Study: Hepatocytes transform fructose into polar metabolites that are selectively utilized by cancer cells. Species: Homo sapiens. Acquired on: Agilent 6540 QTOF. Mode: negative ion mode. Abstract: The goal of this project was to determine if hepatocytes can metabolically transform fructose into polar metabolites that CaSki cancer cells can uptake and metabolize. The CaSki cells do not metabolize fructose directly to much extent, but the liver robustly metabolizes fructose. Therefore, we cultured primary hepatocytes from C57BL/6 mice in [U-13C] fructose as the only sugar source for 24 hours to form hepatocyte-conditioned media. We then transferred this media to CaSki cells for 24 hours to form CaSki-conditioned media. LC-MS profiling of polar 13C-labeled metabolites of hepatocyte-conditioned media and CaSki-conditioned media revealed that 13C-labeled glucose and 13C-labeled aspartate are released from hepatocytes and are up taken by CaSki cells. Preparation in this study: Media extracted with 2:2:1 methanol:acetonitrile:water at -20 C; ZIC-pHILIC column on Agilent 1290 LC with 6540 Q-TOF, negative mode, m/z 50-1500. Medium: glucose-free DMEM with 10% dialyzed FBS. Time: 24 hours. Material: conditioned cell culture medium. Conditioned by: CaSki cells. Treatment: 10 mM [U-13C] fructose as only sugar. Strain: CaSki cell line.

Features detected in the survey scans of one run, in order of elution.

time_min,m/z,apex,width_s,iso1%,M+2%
3.49,594.975,9.5e2,29,-,-
3.49,227.206,7.8e2,10,-,-
3.49,212.840,6.6e2,4,-,-
3.51,200.940,1.7e3,10,-,-
3.51,184.972,1.3e3,16,-,-
3.51,140.982,1.3e3,35,-,-
3.51,700.619,7.7e2,16,-,-
3.51,694.966,5.8e2,29,-,-
3.53,204.068,1.3e3,19,-,-
3.53,237.129,1.2e3,30,-,-
3.53,762.612,1.1e3,17,-,-
3.53,265.030,8.6e2,10,-,-
3.53,388.973,8.0e2,23,-,-
3.53,381.211,7.7e2,9,-,-
3.53,301.996,7.1e2,7,-,-
3.53,115.001,7.0e2,7,-,-
3.53,339.196,6.8e2,9,-,-
3.53,894.946,6.3e2,24,-,-
3.53,368.123,6.2e2,9,-,-
3.54,147.048,1.6e3,11,-,-
3.54,173.059,1.6e3,15,-,-
3.54,220.044,1.1e3,20,-,-
3.54,381.205,9.5e2,22,-,-
3.54,344.143,9.1e2,12,-,-
3.54,762.602,8.1e2,10,-,-
3.54,407.956,8.0e2,4,-,-
3.54,463.916,6.3e2,7,-,-
3.54,683.620,5.7e2,10,-,-
3.54,265.148,5.5e2,6,-,-
3.56,184.933,1.1e3,21,-,-
3.56,294.184,9.5e2,31,-,-
3.56,490.972,8.9e2,37,-,-
3.56,266.022,7.1e2,8,-,-
3.56,127.901,6.6e2,18,-,-
3.56,95.064,6.5e2,6,-,-
3.56,844.956,6.0e2,58,-,-
3.56,134.870,5.3e2,6,-,-
3.58,238.980,1.6e3,39,-,-
3.58,544.970,1.1e3,33,-,-
3.58,115.005,7.6e2,24,-,-
3.58,137.941,6.0e2,11,-,-
3.59,324.981,1.4e3,79,-,-
3.59,490.977,8.2e2,9,-,-
3.59,320.845,8.2e2,11,-,-
3.59,62.997,6.3e2,7,-,-
3.59,388.978,5.4e2,6,-,-
3.61,121.029,1.6e3,14,-,-
3.61,148.053,1.0e3,17,-,-
3.61,298.863,9.7e2,21,-,-
3.61,119.036,9.4e2,13,-,-
3.61,98.026,6.7e2,21,-,-
3.63,188.983,1.4e3,52,-,-
3.63,189.038,7.8e2,9,-,-
3.63,282.893,6.8e2,12,-,-
3.63,52.980,6.5e2,12,-,-
3.64,214.836,1.1e3,54,-,-
3.64,123.995,7.9e2,8,-,-
3.66,95.982,1.7e3,149,-,-
3.66,98.967,9.8e2,42,-,-
3.66,212.837,8.4e2,29,-,-
3.66,188.941,7.6e2,20,-,-
3.66,336.820,6.7e2,25,-,-
3.66,464.764,5.7e2,8,-,-
3.66,122.003,5.4e2,27,-,-
3.68,200.936,1.9e3,13,-,-
3.68,101.069,1.5e3,34,-,-
3.68,338.910,9.9e2,57,-,-
3.68,304.874,6.4e2,23,-,-
3.68,133.018,6.1e2,4,-,-
3.69,227.206,8.1e2,5,-,-
3.69,280.987,6.8e2,11,-,-
3.69,118.005,6.7e2,14,-,-
3.69,216.834,5.4e2,12,-,-
3.71,461.899,7.8e2,25,-,-
3.71,644.957,7.7e2,7,-,-
3.71,228.993,7.5e2,27,-,-
3.71,213.019,6.5e2,9,-,-
3.73,562.878,1.5e3,60,-,-
3.73,184.967,1.2e3,8,-,-
3.73,244.923,1.0e3,5,-,-
3.73,398.800,9.0e2,14,-,-
3.73,95.061,8.5e2,13,-,-
3.73,281.252,7.1e2,12,-,-
3.73,111.007,6.7e2,15,-,-
3.73,89.024,5.9e2,10,-,-
3.74,169.100,1.1e3,57,-,-
3.74,328.911,7.0e2,13,-,-
3.74,490.967,6.8e2,18,-,-
3.74,216.921,5.6e2,15,-,-
3.74,330.912,5.5e2,6,-,-
3.76,253.221,7.8e2,24,-,-
3.76,981.980,6.0e2,14,-,-
3.78,320.852,1.0e3,7,-,-
3.79,266.017,9.3e2,18,-,-
3.79,119.031,8.0e2,10,-,-
3.79,342.111,6.9e2,8,-,-
3.79,339.202,6.9e2,20,-,-
3.81,358.804,1.2e3,43,-,-
3.81,178.844,8.5e2,48,-,-
3.83,105.938,9.2e2,72,-,-
3.83,238.928,9.2e2,24,-,-
3.83,227.205,8.7e2,6,-,-
3.83,133.015,7.8e2,11,-,-
3.83,326.860,7.5e2,25,-,-
3.83,694.967,6.1e2,17,-,-
3.83,448.795,5.6e2,21,-,-
3.84,398.798,1.0e3,67,-,-
3.84,153.032,6.4e2,9,-,-
3.84,134.870,6.0e2,7,-,-
3.86,150.097,1.1e3,15,-,-
3.86,594.969,9.5e2,38,-,-
3.86,74.969,6.3e2,15,-,-
3.88,494.974,1.3e3,79,-,-
3.88,170.089,8.9e2,9,-,-
3.88,282.890,8.9e2,14,-,-
3.88,222.889,8.5e2,36,-,-
3.88,238.861,5.3e2,5,-,-
3.89,161.053,1.3e3,7,-,-
3.89,238.978,1.1e3,4,-,-
3.89,382.831,7.4e2,8,-,-
3.89,239.140,7.0e2,12,-,-
3.91,161.953,1.5e3,31,-,-
3.91,338.912,9.8e2,11,-,-
3.93,102.057,1.4e3,19,-,-
3.93,311.172,1.1e3,21,-,-
3.93,326.856,9.4e2,30,-,-
3.93,127.898,9.3e2,16,-,-
3.93,227.201,9.3e2,10,-,-
3.93,212.915,6.3e2,14,-,-
3.94,200.906,1.6e3,17,-,-
3.94,128.130,9.5e2,14,-,-
3.94,132.870,7.4e2,17,-,-
3.94,123.995,6.2e2,7,-,-
3.94,333.128,5.9e2,5,-,-
3.94,238.113,5.8e2,19,-,-
3.96,239.065,7.7e2,6,-,-
3.96,143.110,7.2e2,43,-,-
3.98,214.074,1.2e3,31,-,-
3.98,226.081,1.2e3,10,-,-
3.98,544.973,9.9e2,39,-,-
3.98,944.951,8.7e2,49,-,-
3.98,101.097,7.4e2,9,-,-
3.98,176.845,6.9e2,44,-,-
3.98,262.904,5.6e2,8,-,-
3.99,981.868,9.3e2,24,-,-
3.99,95.063,6.8e2,8,-,-
3.99,238.865,5.4e2,14,-,-
4.01,186.057,1.3e3,21,-,-
4.01,339.206,9.9e2,24,-,-
4.01,227.206,9.7e2,29,-,-
4.01,244.929,9.1e2,8,-,-
4.01,276.857,9.1e2,23,-,-
4.01,222.888,8.7e2,29,-,-
4.01,165.074,8.3e2,6,-,-
4.01,461.907,7.5e2,13,-,-
4.01,118.003,6.9e2,25,-,-
4.01,121.999,5.9e2,9,-,-
4.01,894.946,5.7e2,8,-,-
4.01,265.151,5.6e2,10,-,-
4.01,205.871,5.5e2,4,-,-
4.03,336.823,9.7e2,7,-,-
4.03,131.186,8.6e2,10,-,-
4.03,307.122,8.5e2,5,-,-
4.03,684.625,7.0e2,16,-,-
4.03,762.609,6.0e2,25,-,-
4.03,158.993,5.4e2,11,-,-
4.04,237.127,1.8e3,53,-,-
4.04,170.082,1.8e3,11,-,-
4.04,238.979,1.6e3,25,-,-
4.04,184.932,1.1e3,10,-,-
4.04,982.005,9.9e2,98,-,-
4.04,188.941,9.4e2,7,-,-
4.04,238.930,8.2e2,10,-,-
4.04,219.098,7.9e2,12,-,-
4.04,794.956,7.4e2,36,-,-
4.04,288.974,6.5e2,13,-,-
4.04,196.939,5.7e2,11,-,-
4.06,226.079,1.4e3,16,-,-
4.06,281.249,8.1e2,10,-,-
4.06,184.967,7.7e2,9,-,-
4.08,444.981,1.6e3,10,-,-
4.08,683.619,1.1e3,20,-,-
4.08,701.624,7.7e2,7,-,-
4.08,282.891,6.5e2,26,-,-
4.08,111.003,6.4e2,13,-,-
4.08,118.007,6.1e2,14,-,-
4.08,593.959,5.6e2,10,-,-
4.09,325.188,1.4e3,60,-,-
4.09,140.983,1.2e3,60,-,-
4.09,212.915,6.0e2,17,-,-
4.11,238.982,1.2e3,8,-,-
4.11,994.948,1.2e3,72,-,-
4.11,298.866,1.1e3,38,-,-
4.11,133.016,8.1e2,41,-,-
4.11,194.045,5.9e2,16,-,-
4.11,282.985,5.4e2,12,-,-
4.13,197.047,1.0e3,11,-,-
4.13,98.965,8.8e2,5,-,-
4.13,240.997,7.1e2,20,-,-
4.13,212.835,6.6e2,9,-,-
